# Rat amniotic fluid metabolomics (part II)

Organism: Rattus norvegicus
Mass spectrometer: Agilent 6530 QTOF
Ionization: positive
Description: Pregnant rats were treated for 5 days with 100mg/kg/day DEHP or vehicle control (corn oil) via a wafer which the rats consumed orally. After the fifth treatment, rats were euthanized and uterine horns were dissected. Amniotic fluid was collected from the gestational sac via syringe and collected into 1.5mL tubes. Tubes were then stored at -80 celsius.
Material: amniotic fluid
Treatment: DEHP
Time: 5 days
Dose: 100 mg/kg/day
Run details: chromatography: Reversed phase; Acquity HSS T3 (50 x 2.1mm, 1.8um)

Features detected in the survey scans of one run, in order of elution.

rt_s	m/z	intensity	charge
1366	515.385	2.4e3	-
1366	535.313	2.1e3	-
1366	117.959	2.1e3	-
1366	435.351	2.1e3	-
1367	351.261	7.7e3	-
1367	127.972	5.0e3	-
1367	253.148	3.4e3	-
1367	392.164	2.5e3	-
1367	211.933	2.0e3	-
1367	187.108	1.8e3	-
1367	157.082	1.8e3	-
1367	281.238	1.8e3	-
1367	185.110	9.1e3	-
1367	466.332	7.9e3	-
1367	252.642	7.2e3	-
1367	214.140	6.4e3	-
1367	207.133	5.0e3	-
1367	188.918	3.6e3	-
1367	152.947	3.0e3	-
1367	64.016	2.9e3	-
1367	712.553	2.3e3	-
1367	214.983	2.3e3	-
1367	92.474	2.0e3	-
1368	439.319	8.7e3	1
1368	267.268	5.0e3	1
1368	146.957	3.3e3	-
1368	347.260	2.3e3	-
1368	161.972	2.2e3	-
1368	648.626	2.0e3	1
1368	405.299	1.0e4	-
1368	364.255	5.1e3	-
1368	309.217	3.3e3	-
1368	479.352	2.4e3	-
1369	350.301	3.7e3	-
1369	365.277	7.2e3	-
1369	525.370	3.1e3	-
1369	333.271	2.7e3	-
1369	593.391	2.4e3	-
1370	399.218	1.0e4	1
1370	340.216	6.2e3	-
